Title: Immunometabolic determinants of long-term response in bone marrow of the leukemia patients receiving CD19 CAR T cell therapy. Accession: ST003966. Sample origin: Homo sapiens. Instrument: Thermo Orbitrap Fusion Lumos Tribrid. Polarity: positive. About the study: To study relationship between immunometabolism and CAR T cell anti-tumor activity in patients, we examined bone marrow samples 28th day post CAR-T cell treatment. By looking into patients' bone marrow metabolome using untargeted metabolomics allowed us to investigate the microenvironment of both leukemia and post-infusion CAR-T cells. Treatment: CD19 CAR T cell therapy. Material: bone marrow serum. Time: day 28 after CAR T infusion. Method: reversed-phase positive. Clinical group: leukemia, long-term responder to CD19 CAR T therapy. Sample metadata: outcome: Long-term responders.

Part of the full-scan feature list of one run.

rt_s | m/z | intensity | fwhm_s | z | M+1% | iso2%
612 | 788.6155 | 7.6e5 | 36 | - | - | -
613 | 355.2843 | 3.5e6 | 2 | - | - | -
613 | 178.2895 | 2.9e6 | 3 | - | - | -
613 | 395.2770 | 1.5e6 | 2 | - | - | -
613 | 675.5434 | 1.3e6 | 52 | - | - | -
613 | 612.1012 | 1.2e6 | 5 | - | - | -
613 | 113.0167 | 2.7e6 | 33 | - | - | -
613 | 792.0612 | 1.9e6 | 6 | 2 | 55 | -
613 | 597.0915 | 1.0e6 | 11 | - | - | -
613 | 593.4274 | 9.5e5 | 6 | - | - | -
613 | 429.3729 | 7.8e5 | 15 | - | - | -
614 | 814.0738 | 1.0e6 | 11 | - | - | -
614 | 777.2326 | 9.0e5 | 19 | - | - | -
614 | 661.1337 | 8.1e5 | 7 | - | - | -
615 | 696.4995 | 5.0e6 | 7 | 2 | 81 | -
615 | 848.6294 | 2.9e6 | 7 | 1 | 57 | 18
615 | 533.7183 | 1.1e6 | 5 | 3 | 62 | -
615 | 603.9168 | 7.3e5 | 7 | 2 | 75 | -
615 | 791.5597 | 1.8e6 | 8 | - | - | -
615 | 100.0145 | 1.3e6 | 3 | - | - | -
615 | 592.9264 | 1.0e6 | 6 | - | - | -
615 | 597.4257 | 1.0e6 | 11 | - | - | -
616 | 588.3738 | 9.4e5 | 4 | - | - | -
616 | 497.8659 | 8.0e5 | 8 | 2 | 85 | -
616 | 506.3793 | 4.3e6 | 6 | 2 | 54 | -
616 | 101.5087 | 2.7e6 | 39 | - | - | -
616 | 645.7890 | 7.9e5 | 7 | 3 | 77 | -
617 | 355.2842 | 5.3e6 | 2 | 1 | 23 | -
617 | 674.4863 | 4.4e6 | 8 | 2 | 77 | -
617 | 395.2768 | 2.7e6 | 2 | - | - | -
617 | 769.5460 | 2.7e6 | 8 | 2 | 72 | -
617 | 782.5684 | 1.4e6 | 41 | - | - | -
617 | 373.2947 | 1.3e6 | 2 | - | - | -
617 | 994.7241 | 1.2e6 | 6 | - | - | -
617 | 547.2930 | 1.0e6 | 2 | - | - | -
617 | 473.3625 | 9.9e5 | 3 | - | - | -
617 | 582.4145 | 9.5e5 | 6 | 3 | 138 | -
617 | 571.4139 | 7.5e5 | 8 | - | - | -
617 | 327.2506 | 4.0e6 | 3 | - | - | -
617 | 123.0804 | 3.2e6 | 30 | - | - | -
617 | 773.5516 | 1.2e6 | 29 | - | - | -
617 | 813.6839 | 1.2e6 | 43 | 1 | 54 | -
617 | 184.0734 | 1.1e6 | 7 | - | - | -
617 | 502.3299 | 1.1e6 | 7 | 1 | 43 | -
617 | 748.5355 | 9.2e5 | 9 | - | - | -
617 | 290.6301 | 7.7e5 | 7 | - | - | -
618 | 548.2993 | 3.5e6 | 6 | - | - | -
618 | 576.7591 | 2.0e6 | 4 | - | - | -
618 | 577.7585 | 1.3e6 | 5 | - | - | -
618 | 808.4652 | 1.1e6 | 3 | 2 | 91 | -
618 | 240.0996 | 1.1e6 | 4 | - | - | -
618 | 102.5085 | 9.0e5 | 32 | - | - | -
618 | 786.5928 | 8.5e5 | 43 | - | - | -
618 | 842.5927 | 7.7e5 | 12 | - | - | -
618 | 865.1085 | 7.4e5 | 4 | - | - | -
618 | 579.4264 | 4.4e6 | 7 | 2 | 74 | -
618 | 340.5943 | 2.1e6 | 8 | 2 | 63 | -
618 | 340.0952 | 2.0e6 | 8 | - | - | -
618 | 112.5195 | 1.9e6 | 6 | - | - | -
618 | 622.2648 | 1.3e6 | 6 | - | - | -
618 | 484.8680 | 1.0e6 | 7 | - | - | -
618 | 570.9133 | 9.4e5 | 7 | - | - | -
619 | 804.6030 | 2.4e6 | 7 | 1 | 47 | -
619 | 1039.6707 | 2.0e6 | 5 | 1 | 69 | -
619 | 100.0144 | 1.4e6 | 6 | - | - | -
619 | 726.1865 | 1.4e6 | 4 | - | - | -
619 | 339.5959 | 1.4e6 | 5 | - | - | -
619 | 567.7406 | 1.1e6 | 7 | 3 | 89 | -
619 | 725.1887 | 9.6e5 | 10 | - | - | -
619 | 658.5099 | 7.5e5 | 5 | - | - | -
620 | 131.5335 | 1.6e6 | 43 | - | - | -
620 | 675.4888 | 1.5e6 | 6 | - | - | -
620 | 950.6972 | 1.2e6 | 6 | 1 | 71 | -
620 | 766.5295 | 9.7e5 | 11 | 1 | 66 | -
620 | 747.5339 | 2.9e6 | 8 | 2 | 73 | -
620 | 178.2868 | 2.1e6 | 4 | - | - | -
620 | 484.3661 | 1.8e6 | 7 | - | - | -
620 | 546.2308 | 7.7e5 | 4 | - | - | -
620 | 421.3314 | 7.5e5 | 4 | - | - | -
621 | 115.9640 | 4.4e6 | 4 | - | - | -
621 | 652.4738 | 4.1e6 | 8 | 2 | 73 | -
621 | 772.5474 | 2.2e6 | 41 | - | - | -
621 | 269.1170 | 1.4e6 | 3 | - | - | -
621 | 350.2900 | 1.3e6 | 2 | - | - | -
621 | 557.4132 | 3.8e6 | 8 | 2 | 59 | -
621 | 227.2007 | 2.5e6 | 3 | - | - | -
621 | 112.0214 | 2.2e6 | 4 | - | - | -
621 | 570.3554 | 1.7e6 | 7 | 1 | 51 | -
621 | 537.2269 | 1.3e6 | 3 | - | - | -
621 | 423.2039 | 1.2e6 | 2 | - | - | -
621 | 722.5027 | 1.2e6 | 5 | 1 | 73 | -
621 | 268.6177 | 8.8e5 | 3 | - | - | -
621 | 387.1415 | 8.5e5 | 5 | - | - | -
621 | 825.5817 | 7.9e5 | 29 | - | - | -
621 | 548.9007 | 7.9e5 | 7 | 2 | 74 | -
621 | 528.7839 | 7.4e5 | 3 | - | - | -
622 | 255.0838 | 2.7e6 | 3 | 1 | 18 | -
622 | 725.5205 | 2.5e6 | 7 | 2 | 90 | -
622 | 678.4778 | 1.2e6 | 3 | - | - | -
622 | 616.4381 | 8.9e5 | 7 | 3 | 96 | -
622 | 553.0653 | 7.3e5 | 7 | 3 | 90 | -
622 | 113.0166 | 2.6e6 | 3 | - | - | -
622 | 634.4517 | 1.5e6 | 4 | 1 | 27 | -
622 | 820.5807 | 9.5e5 | 8 | - | - | -
622 | 209.0129 | 9.3e5 | 11 | - | - | -
623 | 630.9623 | 2.4e6 | 6 | - | - | -
623 | 798.5647 | 2.2e6 | 16 | 2 | 50 | -
623 | 590.4263 | 1.4e6 | 4 | 1 | 41 | -
624 | 760.5763 | 2.4e6 | 24 | 1 | 36 | -
624 | 704.0093 | 2.2e6 | 7 | - | - | -
624 | 339.2894 | 1.5e6 | 7 | - | - | -
624 | 906.6714 | 1.1e6 | 7 | - | - | -
624 | 384.3472 | 9.4e5 | 3 | - | - | -
624 | 602.0981 | 8.8e5 | 7 | - | - | -
624 | 821.0812 | 8.0e5 | 8 | - | - | -
625 | 115.9640 | 5.0e6 | 10 | - | - | -
625 | 123.0804 | 3.2e6 | 2 | - | - | -
625 | 630.4605 | 3.2e6 | 8 | 1 | 31 | -
625 | 178.2898 | 2.0e6 | 7 | - | - | -
625 | 165.9909 | 1.8e6 | 60 | - | - | -
625 | 546.4001 | 1.5e6 | 3 | - | - | -
625 | 403.1364 | 1.4e6 | 3 | 1 | 35 | -
625 | 502.3737 | 1.1e6 | 4 | - | - | -
625 | 332.2069 | 8.5e5 | 20 | - | - | -
625 | 463.3419 | 8.3e5 | 11 | - | - | -
626 | 535.4001 | 2.6e6 | 6 | 2 | 63 | -
626 | 608.9492 | 1.9e6 | 7 | - | - | -
626 | 405.1521 | 8.6e5 | 2 | - | - | -
626 | 458.3477 | 7.7e5 | 4 | - | - | -
626 | 521.4199 | 3.9e6 | 3 | - | - | -
626 | 228.2324 | 3.6e6 | 3 | 1 | 20 | -
626 | 703.5071 | 2.5e6 | 6 | 1 | 34 | -
626 | 438.2981 | 1.5e6 | 3 | - | - | -
626 | 311.1625 | 1.4e6 | 8 | - | - | -
626 | 333.9141 | 1.2e6 | 31 | - | - | -
626 | 101.0107 | 9.4e5 | 7 | - | - | -
626 | 294.8832 | 8.7e5 | 46 | - | - | -
626 | 421.2565 | 7.8e5 | 10 | - | - | -
627 | 208.0153 | 1.5e6 | 49 | - | - | -
627 | 380.3006 | 9.8e5 | 3 | - | - | -
628 | 608.4476 | 3.2e6 | 8 | - | - | -
628 | 292.8878 | 2.0e6 | 41 | - | - | -
628 | 681.9962 | 2.0e6 | 6 | 2 | 45 | -
628 | 144.9821 | 5.9e6 | 30 | - | - | -
628 | 178.2895 | 2.2e6 | 3 | - | - | -
628 | 101.0114 | 1.2e6 | 5 | - | - | -
629 | 113.0166 | 2.9e6 | 8 | - | - | -
629 | 754.5401 | 1.5e6 | 7 | 2 | 91 | -
629 | 776.5551 | 1.3e6 | 9 | - | - | -
629 | 320.1681 | 1.1e6 | 9 | - | - | -
629 | 862.6449 | 8.8e5 | 6 | 1 | 60 | -
630 | 334.9120 | 3.3e6 | 29 | - | - | -
630 | 293.8855 | 1.8e6 | 21 | - | - | -
630 | 586.4339 | 2.1e6 | 8 | 2 | 61 | -
630 | 681.4942 | 2.1e6 | 8 | - | - | -
630 | 513.3869 | 1.6e6 | 4 | 2 | 48 | -
630 | 644.4943 | 1.2e6 | 4 | - | - | -
630 | 781.5536 | 7.4e5 | 10 | - | - | -
631 | 114.0165 | 1.0e6 | 40 | - | - | -
631 | 291.8899 | 8.5e5 | 65 | - | - | -
631 | 600.4685 | 1.6e6 | 5 | 1 | 35 | -
631 | 166.9888 | 1.6e6 | 58 | - | - | -
631 | 777.0558 | 1.1e6 | 9 | - | - | -
631 | 627.2948 | 1.0e6 | 17 | - | - | -
632 | 512.4157 | 2.2e6 | 4 | - | - | -
632 | 556.4417 | 2.0e6 | 4 | - | - | -
632 | 659.4816 | 1.8e6 | 8 | 2 | 82 | -
632 | 312.1619 | 9.1e5 | 12 | - | - | -
632 | 784.5845 | 5.1e6 | 82 | - | - | -
632 | 732.5270 | 9.9e5 | 6 | 2 | 127 | -
633 | 802.5945 | 5.0e6 | 66 | - | - | -
633 | 190.0009 | 3.0e6 | 3 | - | - | -
633 | 228.2324 | 2.6e6 | 3 | - | - | -
633 | 178.2873 | 2.3e6 | 5 | - | - | -
633 | 508.1012 | 1.6e6 | 3 | - | - | -
633 | 637.9700 | 8.8e5 | 11 | - | - | -
634 | 331.7123 | 5.8e6 | 2 | - | - | -
634 | 331.2129 | 2.7e6 | 2 | - | - | -
634 | 442.2719 | 2.3e6 | 3 | 2 | 69 | -
634 | 211.2056 | 2.1e6 | 2 | - | - | -
634 | 285.2426 | 2.0e6 | 3 | - | - | -
634 | 441.7723 | 1.9e6 | 2 | - | - | -
634 | 549.1279 | 1.6e6 | 3 | 1 | 47 | -
634 | 424.3634 | 1.5e6 | 6 | - | - | -
634 | 439.7568 | 8.0e5 | 2 | - | - | -
634 | 522.2752 | 7.6e5 | 6 | - | - | -
634 | 513.4187 | 7.2e5 | 4 | - | - | -
634 | 123.0804 | 3.9e6 | 8 | - | - | -
634 | 178.2896 | 3.0e6 | 3 | - | - | -
634 | 468.3894 | 1.8e6 | 5 | - | - | -
634 | 465.3572 | 1.6e6 | 8 | 1 | 44 | -
634 | 442.3891 | 7.6e5 | 10 | - | - | -
635 | 115.9640 | 3.5e6 | 4 | - | - | -
635 | 526.3769 | 2.0e6 | 20 | - | - | -
635 | 540.5353 | 1.9e6 | 2 | - | - | -
635 | 100.9670 | 1.8e6 | 86 | - | - | -
635 | 564.4211 | 1.3e6 | 5 | 2 | 71 | -
635 | 637.4682 | 1.2e6 | 7 | - | - | -
635 | 447.3470 | 1.1e6 | 17 | - | - | -
635 | 702.4800 | 8.0e5 | 12 | - | - | -
